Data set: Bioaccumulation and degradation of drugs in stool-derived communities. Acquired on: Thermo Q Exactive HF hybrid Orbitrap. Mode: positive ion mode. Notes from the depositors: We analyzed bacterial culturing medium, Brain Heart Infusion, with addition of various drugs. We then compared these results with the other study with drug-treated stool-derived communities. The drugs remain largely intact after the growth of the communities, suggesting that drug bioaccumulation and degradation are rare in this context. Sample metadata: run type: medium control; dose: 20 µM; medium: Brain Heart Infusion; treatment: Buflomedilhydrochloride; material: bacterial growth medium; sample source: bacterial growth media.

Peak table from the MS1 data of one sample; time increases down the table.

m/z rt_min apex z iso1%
122.0436 0.66 1.1e6 - -
339.1372 0.67 2.7e6 - -
204.1231 0.67 2.3e6 - -
160.0968 0.67 2.2e6 - -
186.0760 0.67 1.9e6 - -
259.1652 0.67 1.8e6 - -
104.0709 0.67 1.3e6 - -
324.8764 0.67 1.1e6 - -
439.2911 0.67 9.3e5 - -
328.2232 0.67 7.5e5 - -
305.1705 0.67 3.7e6 - -
225.1232 0.67 1.8e6 - -
176.9508 0.67 8.5e5 - -
361.0483 0.68 1.4e6 - -
188.0917 0.68 1.3e6 - -
301.1182 0.68 8.4e5 - -
164.0931 0.68 7.8e5 - -
149.0710 0.70 3.4e6 - -
128.5138 0.70 2.6e6 - -
108.0446 0.70 1.5e6 - -
108.0007 0.70 9.9e5 - -
358.2332 0.70 5.0e5 - -
138.0914 0.70 3.7e6 - -
117.0059 0.70 2.5e6 - -
421.2442 0.70 1.0e6 - -
135.0553 0.70 8.8e5 - -
236.0950 0.70 7.8e5 - -
260.9995 0.70 5.3e5 - -
314.1466 0.70 4.8e5 - -
130.9666 0.70 3.7e5 - -
194.0814 0.70 3.5e5 - -
207.1855 0.71 1.9e6 - -
229.1547 0.71 1.9e6 - -
233.0956 0.71 8.6e5 - -
228.1578 0.71 7.4e5 - -
547.2796 0.71 7.1e5 - -
218.1540 0.71 6.3e5 - -
151.0867 0.71 4.7e5 - -
565.5668 0.71 3.7e5 - -
227.1390 0.72 4.2e6 1 13
173.1284 0.72 3.4e6 1 14
204.0867 0.72 1.1e6 - -
241.0819 0.72 9.8e5 - -
143.0815 0.72 6.5e5 - -
218.9756 0.72 5.8e5 - -
123.1000 0.72 3.6e5 - -
232.1189 0.72 3.3e5 - -
198.1125 0.72 8.8e5 - -
177.1022 0.72 5.8e5 - -
269.1495 0.72 4.4e5 - -
81.0309 0.72 4.4e5 - -
199.9753 0.73 1.7e6 - -
201.1234 0.73 1.6e6 - -
208.0968 0.73 1.5e6 - -
241.1698 0.73 1.3e6 - -
213.1022 0.73 1.0e6 - -
309.1558 0.73 8.7e5 - -
241.0269 0.73 4.8e5 - -
282.1447 0.73 4.4e5 - -
103.9560 0.73 4.2e5 - -
123.0918 0.73 4.2e5 - -
122.0966 0.74 3.6e6 - -
168.0631 0.74 2.8e6 - -
128.0707 0.74 2.6e6 - -
370.2337 0.74 1.2e6 - -
331.9148 0.74 9.0e5 - -
263.9986 0.74 8.2e5 - -
296.0691 0.74 7.4e5 - -
227.0112 0.74 6.0e5 - -
331.1376 0.74 3.4e5 - -
79.0353 0.74 3.9e6 - -
342.0750 0.74 9.0e5 - -
511.2549 0.74 8.6e5 - -
301.0483 0.74 8.1e5 - -
301.1761 0.74 6.1e5 - -
141.9833 0.74 5.5e5 - -
154.0475 0.74 4.9e5 - -
132.0656 0.75 8.9e5 - -
231.1337 0.75 7.5e5 - -
237.1232 0.75 6.1e5 - -
156.0654 0.76 3.6e6 - -
174.0760 0.76 1.9e6 - -
180.9897 0.76 1.7e6 - -
288.1343 0.76 8.1e5 - -
299.1603 0.76 3.2e5 - -
183.9889 0.76 1.3e6 - -
212.0916 0.76 7.4e5 - -
196.0579 0.76 6.2e5 - -
139.9879 0.77 1.4e6 - -
159.1128 0.77 1.3e6 - -
296.1351 0.77 9.6e5 - -
224.0115 0.77 7.6e5 - -
184.0967 0.77 6.7e5 - -
172.9563 0.77 6.2e5 - -
226.0118 0.77 5.5e5 - -
139.9633 0.77 5.0e5 - -
202.0531 0.77 3.1e5 - -
308.2858 0.78 4.2e6 - -
169.0760 0.78 3.9e6 - -
158.0812 0.78 1.5e6 - -
309.2054 0.78 1.3e6 - -
111.0204 0.78 9.3e5 - -
287.8886 0.78 8.7e5 - -
130.1591 0.78 7.3e5 - -
112.0181 0.78 4.4e5 - -
227.1541 0.78 3.7e6 - -
308.0814 0.78 3.0e6 - -
308.1583 0.78 2.9e6 - -
70.0656 0.78 8.0e5 - -
247.1079 0.78 7.7e5 - -
358.0572 0.78 6.8e5 - -
269.1135 0.78 5.2e5 - -
284.1968 0.78 5.1e5 - -
294.1685 0.78 4.0e5 - -
184.9855 0.79 3.7e6 - -
138.9953 0.79 3.4e6 - -
311.1938 0.79 2.6e6 - -
328.9149 0.79 1.6e6 - -
317.0296 0.79 1.3e6 - -
97.9691 0.79 1.3e6 - -
291.1548 0.79 1.2e6 - -
180.1018 0.79 1.2e6 - -
120.0810 0.79 7.6e5 - -
335.0321 0.79 7.0e5 - -
235.1076 0.79 5.5e5 - -
280.1811 0.79 4.8e5 - -
195.1126 0.79 4.8e5 - -
176.0917 0.80 2.4e6 - -
159.9691 0.80 1.9e6 - -
201.9909 0.80 5.7e5 - -
143.9591 0.80 5.4e5 - -
310.2045 0.80 4.9e5 - -
252.1341 0.80 4.2e5 - -
113.9639 0.80 1.8e6 - -
257.1495 0.80 1.7e6 - -
197.0920 0.80 1.7e6 - -
130.0863 0.80 1.6e6 - -
168.1131 0.80 1.6e6 - -
255.1337 0.80 9.1e5 - -
234.1337 0.80 7.2e5 - -
171.1127 0.80 5.9e5 - -
287.1600 0.80 5.2e5 - -
305.8988 0.80 5.2e5 - -
455.2851 0.80 5.0e5 - -
98.5123 0.81 3.0e6 - -
110.0651 0.81 1.7e6 - -
321.0689 0.81 1.3e6 - -
200.9957 0.81 1.3e6 - -
336.1890 0.81 1.2e6 - -
340.0591 0.81 9.7e5 - -
261.1446 0.81 8.4e5 - -
279.1330 0.81 8.4e5 - -
210.1123 0.81 8.0e5 - -
294.0537 0.81 7.7e5 - -
194.1036 0.81 6.2e5 - -
291.1342 0.81 5.3e5 - -
270.0171 0.81 5.0e5 - -
185.0968 0.82 3.6e6 1 13
437.1165 0.82 1.6e6 - -
186.9809 0.82 1.5e6 - -
211.1263 0.82 8.7e5 - -
200.0851 0.82 4.2e5 - -
344.2181 0.82 2.8e6 - -
308.2185 0.82 2.5e6 - -
245.1496 0.82 2.2e6 - -
299.0327 0.82 1.9e6 - -
271.1651 0.82 1.7e6 - -
266.1652 0.82 1.3e6 - -
441.2705 0.82 1.2e6 - -
493.2656 0.82 9.9e5 - -
181.9881 0.82 8.4e5 - -
280.0425 0.82 7.8e5 - -
95.0607 0.82 7.2e5 - -
425.9721 0.82 6.4e5 - -
239.1275 0.82 4.8e5 - -
464.1277 0.82 4.7e5 - -
214.1072 0.82 4.2e5 - -
178.0861 0.82 3.9e5 - -
152.1433 0.82 3.4e5 - -
116.1435 0.83 1.5e6 - -
423.1025 0.83 1.2e6 - -
238.1074 0.83 7.3e5 - -
129.0659 0.83 7.0e5 - -
267.1323 0.83 6.8e5 - -
328.1768 0.83 6.2e5 - -
89.5071 0.83 6.1e5 - -
236.0947 0.83 5.7e5 - -
241.1180 0.83 5.1e5 - -
478.1424 0.83 4.8e5 - -
109.0226 0.83 4.4e5 - -
238.1157 0.84 1.5e6 - -
306.6743 0.84 1.4e6 - -
309.2904 0.84 7.2e5 - -
366.1994 0.84 5.7e5 - -
91.0546 0.84 4.1e5 - -
293.1622 0.84 2.4e6 1 27
115.0868 0.84 1.6e6 - -
309.7073 0.84 1.4e6 - -
79.0092 0.84 1.2e6 - -
113.0347 0.84 8.1e5 - -
